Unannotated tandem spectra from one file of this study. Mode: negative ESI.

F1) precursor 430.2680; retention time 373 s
[{430.2681, 100}; {208.0739, 16}]

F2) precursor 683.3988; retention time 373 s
[{202.0788, 100}; {620.4027, 36}; {203.0826, 11}]

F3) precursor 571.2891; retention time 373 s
[{571.2892, 100}]

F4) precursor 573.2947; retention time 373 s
[{573.2958, 100}; {255.2330, 10}; {152.9960, 10}; {510.1279, 9}; {256.2367, 7}; {257.2395, 7}; {255.0620, 5}; {254.0586, 5}; {202.0788, 4}; {241.0120, 4}]

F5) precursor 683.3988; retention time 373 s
[{683.3986, 100}; {202.0788, 14}; {620.4031, 13}; {75.9341, 5}]

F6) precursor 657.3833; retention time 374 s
[{621.4056, 100}; {202.0788, 60}]

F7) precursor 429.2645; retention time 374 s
[{429.2646, 100}]

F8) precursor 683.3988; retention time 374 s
[{683.3989, 100}; {295.2279, 86}; {666.4089, 31}; {429.2645, 17}; {296.2313, 16}; {667.4120, 11}; {656.3799, 9}; {657.3832, 8}; {430.2680, 5}; {658.3831, 4}; {297.2343, 2}]

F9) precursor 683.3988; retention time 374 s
[{683.3982, 100}; {620.4015, 13}; {202.0788, 10}; {75.9341, 5}]

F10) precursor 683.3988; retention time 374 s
[{683.3983, 100}; {620.4023, 14}; {202.0788, 12}; {75.9340, 5}; {327.2034, 2}; {203.0825, 2}]

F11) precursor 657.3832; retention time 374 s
[{657.3817, 100}; {202.0788, 16}]

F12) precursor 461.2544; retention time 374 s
[{461.2544, 100}]

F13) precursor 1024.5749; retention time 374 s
[{1024.5748, 100}]

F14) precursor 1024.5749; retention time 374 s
[{571.2893, 100}; {255.2330, 20}; {152.9960, 11}; {241.0120, 8}; {572.2930, 6}; {315.0488, 4}; {202.0788, 2}]

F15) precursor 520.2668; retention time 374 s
[{452.2782, 100}; {453.2816, 23}; {520.2668, 4}; {454.2840, 4}]

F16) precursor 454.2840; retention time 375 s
[{452.2782, 100}; {181.0717, 20}; {202.0788, 19}; {295.2279, 8}; {423.1812, 8}; {179.0561, 7}; {145.9630, 4}; {454.2841, 4}; {101.0244, 4}; {203.0821, 4}; {161.0455, 3}; {429.2644, 3}; {89.0244, 3}; {227.0773, 3}; {225.0616, 2}; {424.1845, 2}]

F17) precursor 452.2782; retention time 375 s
[{452.2782, 100}]

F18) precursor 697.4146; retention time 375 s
[{697.4122, 100}; {634.4189, 15}; {202.0788, 12}]

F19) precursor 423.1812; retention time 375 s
[{423.1812, 100}; {353.1028, 12}]

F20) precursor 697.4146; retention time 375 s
[{697.4117, 100}; {202.0788, 16}; {634.4184, 12}]

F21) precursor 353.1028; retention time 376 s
[{353.1028, 100}]

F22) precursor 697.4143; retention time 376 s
[{697.4143, 100}]

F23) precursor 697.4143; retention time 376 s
[{697.4151, 100}; {634.4193, 15}; {202.0788, 7}]

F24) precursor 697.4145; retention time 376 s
[{697.4135, 100}; {634.4182, 15}]

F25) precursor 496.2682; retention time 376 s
[{496.2682, 100}]

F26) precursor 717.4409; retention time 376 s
[{202.0788, 100}; {484.2773, 41}; {498.2922, 38}; {654.4446, 29}; {717.4389, 25}; {203.0823, 10}; {98.0249, 6}; {202.1023, 6}; {210.1612, 5}; {141.0676, 5}; {129.1041, 5}; {228.1717, 3}; {503.1181, 3}; {327.2035, 3}; {341.6881, 3}]

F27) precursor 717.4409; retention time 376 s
[{484.2774, 100}]

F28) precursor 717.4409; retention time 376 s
[{717.4402, 100}; {202.0788, 9}; {654.4451, 7}; {484.2771, 4}; {498.2928, 4}; {203.0826, 1}; {327.2046, 1}; {341.2192, 1}]

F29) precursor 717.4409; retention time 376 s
[{717.4333, 100}; {654.4447, 8}; {484.2774, 7}; {202.0788, 7}]

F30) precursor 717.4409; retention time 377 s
[{717.4409, 100}; {202.0788, 8}; {654.4451, 6}; {498.2930, 4}; {484.2792, 3}; {203.0822, 1}; {341.2200, 1}]

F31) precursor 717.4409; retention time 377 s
[{717.4413, 100}]

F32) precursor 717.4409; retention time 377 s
[{202.0788, 100}; {498.2930, 25}; {203.0814, 16}; {654.4420, 11}; {717.4407, 10}]

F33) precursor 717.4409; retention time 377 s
[{484.2775, 100}; {202.0788, 90}]

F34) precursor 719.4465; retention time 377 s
[{202.0788, 100}; {486.2835, 55}; {485.2808, 47}; {656.4503, 33}]

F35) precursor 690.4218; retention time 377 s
[{690.4218, 100}]

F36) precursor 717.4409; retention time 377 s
[{717.4409, 100}; {700.4507, 58}; {701.4537, 23}; {690.4219, 19}; {691.4250, 7}; {692.4200, 6}; {702.4565, 6}; {693.4225, 2}]

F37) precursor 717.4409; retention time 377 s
[{717.4405, 100}; {202.0788, 11}; {654.4458, 6}; {498.2930, 5}; {484.2776, 4}; {203.0819, 2}; {341.2183, 1}; {327.2024, 1}]

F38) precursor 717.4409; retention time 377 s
[{717.4411, 100}; {654.4460, 9}; {484.2776, 8}; {202.0788, 8}]

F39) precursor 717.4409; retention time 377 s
[{717.4407, 100}; {202.0788, 9}; {654.4452, 6}; {484.2775, 6}; {498.2939, 2}; {203.0819, 1}; {327.2031, 1}]

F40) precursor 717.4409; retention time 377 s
[{717.4402, 100}; {654.4443, 8}; {484.2776, 7}; {202.0788, 3}]

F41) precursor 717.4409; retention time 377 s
[{717.4392, 100}]

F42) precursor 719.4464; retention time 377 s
[{717.4409, 100}; {700.4507, 59}; {540.3309, 39}; {202.0788, 32}; {701.4537, 23}; {496.2682, 23}; {690.4219, 18}; {181.0718, 16}; {541.3343, 11}; {719.4464, 10}; {478.2940, 9}; {691.4250, 7}; {452.2782, 7}; {692.4199, 6}; {571.2889, 6}; {654.4434, 6}; {145.9630, 6}; {702.4565, 6}; {501.1766, 6}; {497.2715, 6}; {203.0821, 5}; {557.3210, 4}]

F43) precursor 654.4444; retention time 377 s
[{654.4434, 100}]

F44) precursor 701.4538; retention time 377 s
[{700.4507, 100}; {701.4537, 39}]

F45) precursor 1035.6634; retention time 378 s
[{540.3310, 100}; {480.3096, 99}; {255.2330, 72}; {1035.6627, 11}; {224.0694, 7}; {541.3340, 6}; {481.3173, 4}; {202.0788, 3}; {975.6403, 3}; {256.2361, 2}]

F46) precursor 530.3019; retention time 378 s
[{530.3019, 100}]

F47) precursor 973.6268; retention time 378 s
[{281.2487, 100}; {478.2938, 69}; {282.2519, 5}; {479.2972, 4}; {202.0788, 4}; {140.0120, 3}; {214.0488, 3}]

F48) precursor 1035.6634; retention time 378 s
[{480.3091, 100}; {255.2328, 84}; {540.3302, 18}; {224.0692, 7}; {481.3159, 5}; {168.0430, 4}; {152.9958, 3}; {256.2359, 3}]

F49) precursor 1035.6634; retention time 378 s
[{540.3309, 100}; {541.3342, 28}; {478.2939, 15}; {557.3210, 7}; {1035.6635, 7}; {542.3367, 5}; {479.2973, 4}]

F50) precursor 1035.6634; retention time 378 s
[{540.3307, 100}; {480.3093, 97}; {255.2329, 66}; {1035.6628, 11}; {224.0692, 6}; {541.3338, 5}; {481.3163, 5}; {975.6418, 3}; {202.0788, 2}; {256.2361, 2}]

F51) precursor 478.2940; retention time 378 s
[{478.2940, 100}]

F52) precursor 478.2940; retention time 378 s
[{281.2485, 100}; {478.2935, 87}]

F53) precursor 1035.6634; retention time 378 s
[{540.3305, 100}; {480.3091, 99}; {255.2328, 72}; {1035.6632, 11}; {224.0692, 7}; {541.3332, 6}; {481.3160, 5}; {256.2359, 3}; {202.0788, 3}; {975.6415, 2}]

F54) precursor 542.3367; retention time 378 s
[{540.3309, 100}; {478.2939, 15}; {542.3367, 6}; {479.2973, 4}]

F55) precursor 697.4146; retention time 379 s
[{295.2279, 100}; {697.4146, 40}; {296.2313, 20}; {297.2344, 3}]

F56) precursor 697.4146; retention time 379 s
[{202.0788, 100}; {634.4152, 35}]

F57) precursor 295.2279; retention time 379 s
[{295.2279, 100}]

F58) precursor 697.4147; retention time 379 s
[{202.0788, 100}; {634.4191, 39}]

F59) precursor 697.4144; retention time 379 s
[{697.4139, 100}; {202.0788, 37}; {634.4180, 13}; {341.2193, 6}; {203.0820, 5}]

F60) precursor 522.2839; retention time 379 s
[{522.2838, 100}]

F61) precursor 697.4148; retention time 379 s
[{697.4139, 100}; {634.4189, 12}; {341.2194, 5}; {202.0788, 5}; {509.3713, 3}]

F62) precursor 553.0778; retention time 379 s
[{553.0778, 100}]

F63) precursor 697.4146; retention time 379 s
[{697.4141, 100}; {202.0788, 18}; {634.4186, 13}; {341.2200, 6}]
